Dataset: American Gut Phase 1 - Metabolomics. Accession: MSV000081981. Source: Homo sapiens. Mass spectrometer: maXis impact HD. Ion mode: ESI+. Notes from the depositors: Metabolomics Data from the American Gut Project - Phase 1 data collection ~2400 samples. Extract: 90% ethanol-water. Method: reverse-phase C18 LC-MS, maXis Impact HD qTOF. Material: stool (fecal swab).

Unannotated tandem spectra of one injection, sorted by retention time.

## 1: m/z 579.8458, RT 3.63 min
89.0593 71
133.0852 97
144.0779 21
166.0928 23
177.1122 60
188.1048 31
199.1266 9
210.1172 23
221.1384 26
232.1291 30
254.1433 41
265.1641 16
276.1548 13
298.6734 11
568.8508 30
569.3556 15
571.3314 94
571.8359 49
572.3411 19
577.3703 21
577.8719 18
579.8469 100

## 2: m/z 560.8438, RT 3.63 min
80.0551 9
87.0423 7
89.0592 88
90.0632 7
102.0679 9
111.0734 5
117.0893 6
124.0805 11
131.0698 9
133.0850 100
134.0889 5
146.0932 5
155.0989 21
164.1043 6
168.1076 7
177.1127 43
178.1171 6
199.1259 26
221.1394 26
243.1503 18
265.1596 8
309.1860 5

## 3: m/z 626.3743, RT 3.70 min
87.0442 4
89.0590 33
124.0823 3
133.0854 32
155.0988 5
177.1118 20
199.1279 7
221.1384 16
243.1514 11
245.9348 5
254.1390 4
265.1630 4
309.1964 4
541.0099 11
559.0195 4
615.3611 10
615.8555 5
622.0290 6
623.0320 100
623.8773 16
624.0338 24
624.3746 9

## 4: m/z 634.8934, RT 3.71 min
80.0552 8
87.0427 11
89.0595 65
102.0662 7
124.0801 11
131.0675 10
133.0851 100
134.0911 10
155.0985 8
166.0894 13
177.1122 60
188.1025 15
199.1268 11
221.1377 47
232.1322 15
243.1508 11
265.1641 25
295.6959 14
309.1903 15
353.2178 8
633.3405 65
634.8863 19

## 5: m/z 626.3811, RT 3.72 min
80.0540 3
87.0436 4
89.0592 39
102.0685 4
124.0793 4
133.0857 46
134.0878 3
155.1011 8
177.1121 35
199.1248 17
221.1377 17
243.1504 12
265.1669 7
309.1920 4
541.0054 5
615.3599 5
615.8625 4
622.0232 6
623.0322 100
623.8727 11
624.0322 30
624.3703 10

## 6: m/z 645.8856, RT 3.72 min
87.0419 12
89.0591 55
124.0802 12
133.0852 88
134.0878 8
144.0786 19
166.0882 20
177.1128 31
188.1028 10
210.1143 9
221.1394 12
276.1580 11
634.8935 30
635.3910 21
635.8987 13
637.3726 31
637.8810 17
638.3716 13
643.4075 56
643.9095 35
644.0103 19
645.8874 100

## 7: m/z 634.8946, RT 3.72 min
87.0420 18
89.0583 58
90.0624 7
102.0680 10
124.0794 12
131.0724 12
133.0867 100
146.0936 8
166.0874 15
177.1109 53
199.1265 11
208.1405 9
210.1131 9
221.1396 31
232.1336 9
243.1531 11
265.1632 8
276.1615 13
327.2074 9
626.8751 7
633.3407 29
634.9006 18

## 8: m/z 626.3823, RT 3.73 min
87.0430 5
89.0596 22
131.0688 3
133.0851 27
155.0982 6
175.0956 3
177.1127 22
199.1255 8
221.1393 12
243.1537 8
243.9437 3
247.9299 3
265.1657 4
327.1952 3
332.9612 3
540.0009 3
541.0085 6
559.0203 3
622.0344 4
623.0327 100
623.8758 3
624.0350 37

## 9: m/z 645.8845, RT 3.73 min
87.0458 13
89.0594 92
102.0682 15
124.0820 14
133.0849 100
144.0750 14
177.1115 50
199.1285 12
210.1261 10
221.1385 30
243.1527 18
254.1384 9
265.1653 21
320.1787 10
626.3817 11
634.8921 28
635.4049 11
637.3672 19
637.8757 18
643.4042 21
643.9149 16
645.8825 81

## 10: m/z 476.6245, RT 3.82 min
80.0544 34
87.0424 20
89.0582 74
102.0670 35
111.0729 9
124.0792 23
131.0694 7
133.0859 100
144.0794 9
146.0942 23
155.0982 25
168.1055 9
175.0926 7
177.1117 53
178.1171 7
188.1043 9
190.1271 7
199.1256 22
210.1189 12
221.1385 22
243.1543 8
254.1394 6

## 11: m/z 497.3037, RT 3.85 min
80.0538 22
87.0428 15
89.0590 97
102.0679 23
124.0799 37
133.0854 100
134.0869 13
144.0766 27
146.0925 13
155.1003 26
166.0906 32
168.1078 15
177.1120 58
188.1039 23
199.1247 30
210.1161 16
215.1283 72
216.1287 14
221.1384 28
232.1271 12
243.1486 18
479.2831 22

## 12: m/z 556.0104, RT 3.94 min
80.0540 12
89.0600 77
102.0688 17
117.0924 15
124.0824 15
133.0856 100
144.0788 12
146.0926 19
155.0978 29
166.0899 13
177.1121 37
178.1170 7
188.1031 7
199.1279 12
210.1167 18
215.1277 50
221.1397 18
232.1273 11
243.1505 15
265.1640 9
523.3138 12
541.3230 16

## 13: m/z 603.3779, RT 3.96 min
89.0600 9
133.0849 13
144.0791 4
166.0955 3
177.1110 4
197.1143 3
215.1274 100
216.1350 8
217.1312 4
259.1521 20
260.1542 5
303.1809 12
304.1772 4
341.1584 3
567.3370 9
568.3403 5
569.3420 3
585.3455 18
586.3519 7
601.3439 4
601.6766 10
603.3743 21

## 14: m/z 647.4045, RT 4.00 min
89.0599 15
125.0940 5
133.0846 14
177.1094 7
197.1144 5
215.1274 100
216.1293 23
217.1334 6
241.1418 8
259.1521 14
267.1079 3
303.1806 15
304.1853 6
347.1799 4
347.2055 6
509.2438 3
611.3627 19
612.3669 5
629.3721 18
631.3828 3
644.0067 3
647.4030 36

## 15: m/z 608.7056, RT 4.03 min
87.0423 13
89.0589 100
102.0663 17
103.0403 15
124.0819 43
133.0848 52
177.1143 82
178.1215 20
180.0977 12
190.1022 13
199.1267 47
221.1363 51
235.8172 16
243.1526 28
265.1621 11
276.1585 14
303.1702 35
317.7045 11
367.1437 11
437.7305 12
599.5446 14
600.8659 13

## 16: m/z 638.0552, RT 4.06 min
89.0584 36
133.0845 59
166.0954 8
175.1233 10
177.1135 100
199.1273 31
210.1149 14
219.1225 20
221.1401 22
229.0436 8
232.1274 11
261.1435 9
262.1673 9
265.1722 8
272.8312 8
273.8371 11
287.1683 9
294.6958 10
301.8441 14
417.2383 8
635.2838 10
635.3449 17

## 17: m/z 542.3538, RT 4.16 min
89.0578 23
90.0615 14
124.0824 12
133.0882 36
168.1076 20
177.0695 18
177.1091 43
199.1314 100
200.1361 22
238.1308 16
254.1397 14
256.1617 15
310.2051 13
331.1823 22
370.2552 14
375.2308 18
386.0968 14
437.2191 13
445.1938 14
445.2379 13
507.3126 38
542.3568 57

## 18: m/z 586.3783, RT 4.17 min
80.0539 27
89.0582 63
102.0661 24
124.0821 17
133.0858 63
146.0942 20
155.1008 22
166.0921 24
168.1053 16
177.1106 25
188.1072 16
190.1227 19
199.1319 100
200.1350 14
221.1375 34
254.1479 20
258.1608 15
265.1627 19
301.1573 18
360.8823 13
551.3454 18
586.3830 58

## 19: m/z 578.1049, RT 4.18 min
87.0449 19
89.0599 83
102.0671 49
107.0718 9
124.0815 39
133.0849 100
134.0874 13
146.0924 20
160.1015 13
168.1088 12
169.0905 9
177.1133 47
188.1074 23
199.1062 9
199.1268 24
203.1318 11
221.1416 27
243.1521 18
371.2265 10
437.2487 11
481.2817 13
575.3376 9

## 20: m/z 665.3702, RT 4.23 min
80.0543 6
103.0401 7
124.0808 7
133.0888 14
161.1303 7
163.0738 7
199.1289 6
205.1073 6
221.1454 6
230.1474 7
276.1604 9
317.6749 8
342.1924 8
417.3044 7
529.2717 12
573.6888 6
642.9986 7
662.3058 7
662.3937 7
663.3291 14
663.8525 7
665.3706 100

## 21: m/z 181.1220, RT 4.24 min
121.0619 7
139.0762 9
141.9523 12
145.1013 10
153.1297 6
163.1056 6
181.1241 100

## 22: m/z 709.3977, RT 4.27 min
133.0866 6
138.0969 6
155.0683 6
166.0897 6
199.1245 6
211.0282 7
229.1401 7
243.1554 7
270.2137 7
275.9232 6
338.1800 7
351.6991 6
383.1588 9
433.2715 8
536.5191 6
568.3069 11
569.3383 6
587.3057 6
665.9061 6
675.4054 6
707.3815 6
709.4004 100

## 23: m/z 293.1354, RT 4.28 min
95.0872 7
98.9794 8
107.0871 12
112.9923 9
113.9597 6
151.1128 7
186.8774 6
191.1056 6
193.0397 6
201.1462 12
211.1396 7
213.0663 5
215.1646 10
221.1081 7
247.2645 11
262.2455 9
274.2222 5
276.9187 10
277.1018 5
291.2661 9
293.1312 100

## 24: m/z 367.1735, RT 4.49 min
113.0828 19
123.1180 15
129.0561 17
134.0790 21
159.0453 23
165.1242 32
181.0525 17
183.1331 25
185.0615 24
195.1223 22
199.1644 17
226.1047 24
247.1266 15
249.1472 19
284.0934 22
305.1076 19
305.1734 21
307.1518 100
308.1577 19
365.1032 17
365.1479 21
365.2003 17

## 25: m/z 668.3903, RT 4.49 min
143.1160 10
212.1376 11
221.1255 13
230.1151 10
239.9381 11
243.1186 12
279.1768 12
280.1667 14
301.1623 11
388.2341 10
429.1694 15
575.8964 11
575.9339 13
583.8453 12
585.2314 12
599.8871 12
645.2570 11
665.3615 11
665.7291 10
665.9315 12
666.3481 12
668.3861 100

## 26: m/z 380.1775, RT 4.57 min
121.1036 31
123.1114 22
133.9728 19
137.0960 40
149.0979 21
159.1134 20
184.9854 27
199.1076 34
200.1189 23
203.1187 29
241.1584 29
246.9247 20
279.8694 26
290.0591 23
319.1477 65
321.1623 34
321.2003 28
328.8672 20
331.1862 21
345.2672 22
361.1863 20
380.1768 100

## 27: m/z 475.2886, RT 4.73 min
137.0986 6
150.1375 5
159.1205 8
177.1601 6
186.1325 6
187.0971 6
201.1252 5
220.1802 7
222.1683 6
229.9837 6
319.1158 9
323.3311 6
325.2429 6
339.1859 12
340.1913 5
373.2499 5
381.0166 6
399.1966 6
429.2893 7
457.3331 7
473.2984 8
475.2874 100

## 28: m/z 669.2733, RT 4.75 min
87.0445 13
89.0566 10
121.1013 9
133.0878 25
135.1156 9
161.1307 14
204.0940 12
207.7845 11
221.1338 12
285.1868 10
321.2523 10
353.8968 13
355.7064 11
502.5773 12
549.2289 11
590.3557 10
609.2490 26
611.2751 11
640.5723 15
644.7464 10
667.3774 12
669.2738 100

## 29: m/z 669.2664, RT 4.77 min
89.0580 27
99.9872 10
133.0860 18
138.0911 9
169.1225 19
211.1687 10
227.1441 13
294.1778 18
300.1237 10
307.6989 10
337.1119 11
366.2198 10
429.5173 13
439.2736 10
473.2616 12
489.2055 9
583.9539 11
609.2513 13
611.2778 10
647.3602 10
650.3438 10
669.2762 100

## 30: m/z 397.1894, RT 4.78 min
85.0680 15
177.1156 24
178.9996 17
205.0864 18
211.1288 16
219.1359 16
243.1458 17
248.9783 15
256.2462 15
269.1201 16
285.1390 15
294.1443 17
322.2043 18
335.1516 19
335.2188 17
337.1906 15
338.1917 15
353.1074 15
367.0007 16
376.9965 20
395.1671 100
395.2141 16

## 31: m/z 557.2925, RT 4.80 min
84.0791 6
95.0879 5
117.0944 9
131.0707 10
134.0898 7
143.1073 5
149.0781 6
157.1078 5
171.0976 7
183.1394 5
221.1350 6
265.0626 5
291.2196 7
334.7413 5
407.3051 4
409.8332 4
427.2323 5
486.8871 5
541.4024 8
555.2357 10
555.2774 9
557.2953 100

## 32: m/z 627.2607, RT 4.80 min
89.0557 4
154.1075 5
177.1092 7
187.1259 5
219.1218 5
231.9515 5
241.1828 7
243.1907 5
243.9434 5
245.1508 5
331.9598 5
385.1624 5
393.9796 5
395.1724 5
507.2111 6
567.2424 5
618.3625 5
623.0268 9
624.0305 100
625.0319 7
625.2411 8
627.2603 27

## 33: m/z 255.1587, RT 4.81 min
95.0892 8
133.0835 9
137.1014 8
153.0863 11
175.1435 7
184.0775 8
209.0947 13
233.1131 9
236.8751 6
237.1857 8
239.1456 11
245.0301 6
255.1552 100

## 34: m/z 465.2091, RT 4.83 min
87.0442 6
89.0569 6
101.0594 13
105.0701 9
120.0913 8
137.1327 6
145.1022 10
147.0792 7
147.1146 8
163.1075 6
185.1331 9
187.1492 6
194.0948 6
199.1276 6
203.1421 7
216.1756 5
345.1597 11
389.0321 7
405.1964 14
440.1848 6
442.0803 6
465.2133 100

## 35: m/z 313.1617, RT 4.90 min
105.1134 5
141.1097 4
181.0466 3
195.1660 5
201.0767 4
203.1769 2
209.1176 5
231.0556 3
237.1102 12
239.1175 2
247.0879 3
252.1643 4
254.2204 3
255.1226 7
278.2210 5
311.1756 4
311.2199 5
313.1629 100

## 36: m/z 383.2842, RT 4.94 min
171.1379 100
172.1424 12
365.2540 11
381.1878 3

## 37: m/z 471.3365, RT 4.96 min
89.0596 4
133.0858 3
171.1379 100
172.1420 14
453.3061 19
454.3069 5
469.2034 4
471.3337 3

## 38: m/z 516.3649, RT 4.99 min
89.0595 5
133.0857 4
171.1378 100
172.1416 11
303.2157 2
497.3330 21
498.3345 5
514.3586 27

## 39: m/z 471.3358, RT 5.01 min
89.0592 4
133.0860 3
171.1376 100
172.1422 11
453.3050 18
454.3117 4
471.3326 3

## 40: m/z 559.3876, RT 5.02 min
89.0592 4
133.0847 5
171.1378 100
172.1412 11
177.1122 3
541.3578 28
542.3616 8
559.3868 17

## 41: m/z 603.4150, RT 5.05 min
89.0596 6
133.0853 7
171.1378 100
172.1413 9
177.1133 2
585.3859 16
586.3864 5
603.4149 17

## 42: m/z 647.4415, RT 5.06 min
89.0590 7
133.0858 7
171.1378 100
172.1415 11
177.1138 4
629.4106 23
630.4140 5
647.4412 35

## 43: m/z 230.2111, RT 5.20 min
105.0309 6
117.0716 8
173.0775 4
184.2071 7
185.2063 4
201.9357 3
202.2209 21
203.2200 3
211.1656 3
212.1111 3
212.2033 24
230.2132 100

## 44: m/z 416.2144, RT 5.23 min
91.0517 4
107.0868 5
119.0845 100
120.0903 10
129.0544 2
133.0907 2
134.1062 2
135.0803 29
175.1512 3
196.9354 2
197.0311 2
215.0528 2
281.1454 3
391.1468 6
409.1612 3
414.2382 5
416.2189 3

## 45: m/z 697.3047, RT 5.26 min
127.0578 6
171.1370 9
178.1158 6
197.1298 18
221.1420 7
223.1367 8
237.1674 10
241.1847 10
256.1888 8
338.1683 7
397.1960 7
457.2238 8
464.4973 7
485.1236 6
520.2749 7
546.7526 7
577.2711 11
637.2770 14
638.2836 12
638.3289 9
695.4602 10
697.3081 100

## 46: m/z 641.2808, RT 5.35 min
131.0864 4
145.1029 8
157.0888 5
183.1190 4
185.1534 14
199.1500 20
269.2173 4
286.8527 4
330.2062 6
331.1768 5
342.1736 6
399.2175 4
425.2630 5
461.2257 5
519.2516 4
521.2264 5
579.2717 14
580.2818 6
581.2610 17
638.4528 5
639.2967 72
641.2817 100

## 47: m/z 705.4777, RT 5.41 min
87.0422 5
147.1147 6
149.1339 7
177.1230 4
234.0206 4
247.1660 6
263.2006 6
275.1987 6
321.2612 5
339.2651 15
343.2191 5
357.1426 4
357.2797 100
358.2839 37
359.2859 7
371.1699 4
375.2876 17
430.9096 4
613.2406 4
671.1155 5
702.4841 6
703.3148 6

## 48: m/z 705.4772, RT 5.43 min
119.0840 5
133.0843 7
135.1151 5
161.1319 5
167.1065 6
171.1410 7
187.1479 6
215.1863 5
221.1602 6
225.1617 8
243.2112 5
285.1879 6
337.2505 7
339.2687 9
355.2592 17
356.2555 9
357.1503 5
357.2784 100
358.2790 25
373.2762 14
374.2784 10
375.2931 6

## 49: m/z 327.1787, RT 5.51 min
77.0027 7
91.0529 21
105.0680 13
120.0892 7
121.0668 8
147.1138 7
149.1298 17
159.0131 7
163.0547 8
169.0326 9
185.0296 10
189.0418 7
189.1638 12
199.0519 16
207.1777 11
209.0650 8
265.1853 10
266.1392 7
277.2175 9
317.1804 8
325.1649 8
327.1793 100

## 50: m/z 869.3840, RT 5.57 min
83.0871 8
118.0389 8
136.1167 8
145.1000 13
175.1132 9
179.1184 9
302.1563 9
307.2060 13
453.3355 8
513.7138 8
527.9254 8
570.1840 9
573.2983 8
590.2430 10
635.2993 9
734.5501 9
750.3384 15
809.3479 16
810.3593 11
811.3656 8
856.8811 9
869.3822 100

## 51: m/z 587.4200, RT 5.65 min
89.0592 4
133.0862 4
177.1116 3
199.1690 100
200.1722 10
569.3892 15
570.3918 4
587.4219 9

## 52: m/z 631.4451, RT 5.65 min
89.0595 6
133.0856 5
177.1137 2
199.1694 100
200.1729 11
613.4158 14
614.4196 5
631.4465 18

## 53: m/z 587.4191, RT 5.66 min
89.0595 4
133.0853 5
199.1692 100
200.1726 13
569.3901 23
570.3940 7
587.4197 20

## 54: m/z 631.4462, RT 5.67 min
89.0598 4
133.0859 6
177.1118 2
199.1691 100
200.1731 12
613.4178 15
614.4227 4
631.4462 16

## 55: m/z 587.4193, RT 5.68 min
89.0589 4
133.0857 4
199.1694 100
200.1728 12
569.3900 14
570.3920 4
587.4194 10

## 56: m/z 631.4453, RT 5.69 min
89.0590 5
133.0847 5
177.1131 4
199.1693 100
200.1729 13
613.4156 10
614.4179 3
631.4443 14

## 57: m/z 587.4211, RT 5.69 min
89.0588 6
133.0859 4
199.1695 100
200.1728 11
569.3898 17
570.3934 6
587.4167 12

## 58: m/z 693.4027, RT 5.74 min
89.0580 6
161.1266 3
171.1324 3
185.1382 3
200.1722 6
201.1791 4
262.1660 3
275.1064 4
349.1854 8
364.2068 6
367.1853 6
371.1606 20
372.1556 6
571.2700 3
635.3574 4
635.3972 12
636.4008 5
638.3511 3
676.4020 4
691.4071 6
691.4551 7
693.4011 100

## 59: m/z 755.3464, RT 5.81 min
89.0580 5
197.1316 7
211.1453 5
313.2157 6
314.2217 8
413.7297 5
455.2455 9
573.3030 7
574.3123 5
575.2935 10
576.2900 5
633.3223 9
635.3072 8
693.3552 8
694.3494 9
695.3298 24
696.3256 11
715.1558 5
752.4016 5
753.3662 78
753.4603 6
755.3481 100

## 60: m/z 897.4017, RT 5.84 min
133.0861 9
159.1152 6
174.1396 5
337.2059 5
337.2274 6
417.2591 10
456.2957 6
517.2957 6
537.2856 13
657.3390 7
658.3284 6
717.3375 5
777.3549 6
804.4766 6
837.3836 7
838.3886 5
839.3898 9
840.4116 5
894.0363 5
894.4437 5
895.4164 9
897.4119 100

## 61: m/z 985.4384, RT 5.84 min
135.1159 11
301.1604 9
372.3105 11
562.8475 8
625.3083 14
644.0179 11
684.3370 9
685.3142 10
746.3716 9
785.4278 8
805.4178 11
845.8391 8
865.3771 10
925.3948 16
926.4108 22
967.5729 9
970.4579 10
981.4184 20
982.4575 16
983.4544 43
983.5912 13
985.4374 100

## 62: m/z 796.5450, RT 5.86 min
89.0597 7
111.0762 4
135.1125 4
171.1360 4
219.1254 3
337.2376 4
371.2429 4
373.1732 5
495.2755 4
496.1308 4
624.3696 3
641.4228 4
676.3392 3
715.5054 4
734.3138 4
737.4022 9
793.4560 4
793.5071 5
793.5610 4
793.9658 4
794.9852 4
796.5479 100

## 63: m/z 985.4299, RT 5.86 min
131.0867 8
167.0874 7
169.1001 7
180.0910 8
213.1700 12
267.1399 8
276.1932 9
644.0223 11
664.3188 8
683.3329 9
698.3974 7
805.3392 8
864.4121 7
923.4314 11
925.4287 19
926.4092 19
927.4850 7
981.4235 12
981.4573 11
982.4459 12
983.4582 37
985.4284 100
